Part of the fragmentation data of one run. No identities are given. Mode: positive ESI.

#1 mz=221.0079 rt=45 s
<peaks>
197.992, int 999
179.981, int 972
100.024, int 461
118.035, int 194
82.014, int 103
216.002, int 76
202.997, int 69
221.008, int 53
136.046, int 39
</peaks>

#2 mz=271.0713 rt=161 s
<peaks>
271.071, int 999
254.102, int 24
253.121, int 23
253.060, int 18
207.066, int 16
180.102, int 14
224.985, int 14
165.091, int 14
137.060, int 12
109.065, int 12
</peaks>

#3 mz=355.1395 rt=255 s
<peaks>
291.123, int 999
323.061, int 991
337.131, int 973
319.118, int 940
231.101, int 888
245.117, int 806
259.096, int 771
189.091, int 770
273.112, int 750
338.125, int 699
</peaks>

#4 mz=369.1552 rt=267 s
<peaks>
351.148, int 999
287.128, int 936
352.142, int 907
333.134, int 839
369.159, int 807
305.139, int 764
245.117, int 734
173.096, int 714
227.107, int 709
337.138, int 705
</peaks>

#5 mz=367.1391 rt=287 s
<peaks>
367.141, int 999
349.130, int 849
303.124, int 781
243.101, int 670
215.107, int 665
289.108, int 650
257.117, int 640
229.122, int 596
261.113, int 582
331.154, int 557
</peaks>

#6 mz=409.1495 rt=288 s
<peaks>
409.145, int 999
391.135, int 666
377.129, int 558
345.134, int 514
285.112, int 458
299.128, int 450
363.144, int 417
331.121, int 399
173.096, int 381
257.117, int 379
</peaks>

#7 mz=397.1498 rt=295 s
<peaks>
273.112, int 999
379.134, int 807
227.107, int 751
301.107, int 732
319.118, int 718
213.091, int 681
245.117, int 663
361.125, int 642
287.128, int 609
259.095, int 607
</peaks>

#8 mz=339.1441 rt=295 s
<peaks>
111.080, int 999
275.128, int 880
321.136, int 860
261.111, int 825
339.147, int 817
215.107, int 801
173.096, int 646
233.116, int 628
201.091, int 607
303.122, int 597
</peaks>

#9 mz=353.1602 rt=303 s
<peaks>
335.150, int 999
353.164, int 764
289.144, int 747
317.139, int 672
215.107, int 617
201.091, int 611
229.122, int 569
173.096, int 558
275.128, int 530
187.112, int 528
</peaks>

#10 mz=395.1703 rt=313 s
<peaks>
377.163, int 999
395.174, int 871
331.154, int 819
299.127, int 818
271.133, int 816
359.149, int 764
313.144, int 719
317.139, int 714
257.116, int 696
285.148, int 643
</peaks>

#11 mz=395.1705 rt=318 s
<peaks>
377.161, int 999
271.133, int 883
331.154, int 843
363.153, int 801
257.116, int 765
395.175, int 757
359.149, int 745
317.139, int 728
299.128, int 691
215.107, int 631
</peaks>

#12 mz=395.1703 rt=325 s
<peaks>
395.173, int 999
377.162, int 873
271.133, int 805
331.154, int 767
317.139, int 742
359.149, int 728
257.118, int 693
313.143, int 681
363.151, int 637
299.128, int 618
</peaks>

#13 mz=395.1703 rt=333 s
<peaks>
395.173, int 999
377.160, int 864
331.154, int 814
317.139, int 810
271.133, int 748
359.150, int 702
164.071, int 684
313.143, int 673
299.128, int 669
253.123, int 570
</peaks>

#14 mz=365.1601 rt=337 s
<peaks>
365.162, int 999
347.151, int 816
287.128, int 652
301.143, int 651
241.122, int 538
259.132, int 511
199.112, int 494
227.107, int 490
329.138, int 457
171.117, int 455
</peaks>

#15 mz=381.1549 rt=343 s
<peaks>
349.137, int 999
381.151, int 861
136.076, int 844
363.144, int 738
303.125, int 709
285.113, int 654
317.139, int 616
257.117, int 609
299.127, int 592
215.107, int 583
</peaks>

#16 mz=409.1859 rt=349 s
<peaks>
391.179, int 999
313.143, int 922
331.154, int 853
271.133, int 843
285.112, int 768
373.165, int 763
285.148, int 729
215.107, int 704
257.117, int 666
345.172, int 665
</peaks>

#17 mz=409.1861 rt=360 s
<peaks>
391.179, int 999
331.154, int 920
313.143, int 805
285.148, int 799
271.133, int 772
345.170, int 763
373.165, int 749
299.127, int 635
327.159, int 623
257.117, int 612
</peaks>

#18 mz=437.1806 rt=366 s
<peaks>
437.187, int 999
341.138, int 681
419.166, int 614
359.149, int 580
313.143, int 559
373.166, int 559
299.128, int 542
225.129, int 481
211.112, int 476
295.132, int 466
</peaks>

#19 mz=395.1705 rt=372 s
<peaks>
395.173, int 999
377.161, int 763
317.138, int 614
271.133, int 607
299.128, int 594
257.118, int 557
359.147, int 511
331.154, int 507
229.122, int 476
285.148, int 407
</peaks>

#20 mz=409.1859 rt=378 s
<peaks>
313.143, int 999
391.177, int 881
331.154, int 874
285.148, int 809
271.133, int 794
345.170, int 771
299.127, int 746
253.123, int 708
359.151, int 668
373.165, int 594
</peaks>

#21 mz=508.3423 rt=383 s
<peaks>
508.343, int 999
473.168, int 108
109.065, int 79
135.081, int 72
136.112, int 68
455.212, int 65
145.101, int 64
491.189, int 60
83.049, int 60
413.159, int 60
</peaks>

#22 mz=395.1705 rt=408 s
<peaks>
395.165, int 999
317.138, int 852
271.133, int 714
257.117, int 690
377.155, int 681
331.154, int 663
299.128, int 642
257.154, int 603
215.107, int 602
285.148, int 577
</peaks>

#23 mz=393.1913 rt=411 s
<peaks>
393.195, int 999
315.159, int 948
375.182, int 902
297.149, int 748
255.139, int 702
227.107, int 691
301.143, int 631
269.153, int 613
311.164, int 572
343.154, int 568
</peaks>

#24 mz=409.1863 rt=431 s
<peaks>
391.173, int 999
331.154, int 952
285.149, int 894
313.143, int 831
409.192, int 764
229.122, int 756
271.133, int 730
257.117, int 697
377.160, int 669
359.149, int 638
</peaks>

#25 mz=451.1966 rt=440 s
<peaks>
451.202, int 999
119.085, int 371
109.065, int 343
123.081, int 325
173.096, int 319
121.101, int 311
145.101, int 310
313.144, int 308
419.167, int 282
211.113, int 274
</peaks>

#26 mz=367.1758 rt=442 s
<peaks>
289.143, int 999
229.123, int 933
271.133, int 834
187.112, int 792
349.165, int 781
257.118, int 767
317.139, int 766
367.178, int 752
215.107, int 749
307.154, int 699
</peaks>

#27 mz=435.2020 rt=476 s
<peaks>
435.205, int 999
283.169, int 252
119.086, int 240
357.169, int 237
109.065, int 234
107.086, int 220
343.155, int 204
145.101, int 203
311.163, int 203
417.190, int 201
</peaks>

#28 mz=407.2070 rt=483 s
<peaks>
329.175, int 999
311.163, int 843
199.112, int 787
389.196, int 737
357.170, int 675
119.085, int 628
109.065, int 625
107.085, int 614
269.154, int 604
133.101, int 581
</peaks>

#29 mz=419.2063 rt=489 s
<peaks>
341.174, int 999
107.085, int 935
401.194, int 907
187.111, int 788
119.085, int 749
369.169, int 747
295.168, int 747
121.101, int 743
133.101, int 736
157.101, int 731
</peaks>

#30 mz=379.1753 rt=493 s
<peaks>
379.172, int 999
301.143, int 454
301.180, int 409
259.134, int 376
329.175, int 366
255.138, int 365
241.121, int 365
119.085, int 359
171.116, int 354
283.133, int 348
</peaks>

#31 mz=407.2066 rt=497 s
<peaks>
407.212, int 999
329.175, int 665
311.164, int 580
119.086, int 577
389.191, int 552
145.101, int 530
283.169, int 478
315.160, int 442
357.170, int 436
269.154, int 420
</peaks>

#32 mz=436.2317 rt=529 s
<peaks>
145.101, int 999
93.070, int 899
107.086, int 891
299.164, int 793
135.080, int 770
119.086, int 742
133.101, int 720
267.137, int 709
419.204, int 674
95.086, int 659
</peaks>

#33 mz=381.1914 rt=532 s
<peaks>
381.188, int 999
320.259, int 945
243.138, int 454
229.122, int 450
119.086, int 446
271.133, int 402
159.117, int 401
109.065, int 397
171.117, int 386
121.101, int 360
</peaks>

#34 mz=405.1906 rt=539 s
<peaks>
387.217, int 999
373.161, int 967
107.086, int 809
161.096, int 791
173.096, int 752
159.080, int 683
345.169, int 680
171.117, int 658
309.184, int 657
121.101, int 654
</peaks>

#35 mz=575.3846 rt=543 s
<peaks>
575.385, int 999
513.386, int 63
515.361, int 46
131.086, int 46
119.085, int 44
171.116, int 42
185.132, int 39
123.080, int 39
149.096, int 38
161.097, int 35
</peaks>

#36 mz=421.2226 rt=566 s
<peaks>
275.164, int 999
161.096, int 693
121.101, int 537
109.065, int 530
119.086, int 465
95.086, int 450
175.112, int 440
107.086, int 430
145.101, int 427
311.164, int 409
</peaks>

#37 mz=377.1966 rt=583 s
<peaks>
377.193, int 999
135.117, int 640
107.086, int 485
95.086, int 474
345.169, int 460
121.101, int 446
136.120, int 441
151.097, int 381
327.196, int 356
109.101, int 350
</peaks>

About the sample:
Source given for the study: environmental samples
Mass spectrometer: Q Exactive
Run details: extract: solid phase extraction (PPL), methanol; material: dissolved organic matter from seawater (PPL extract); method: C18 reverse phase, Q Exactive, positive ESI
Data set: Lab ETNP 2017 and 2018
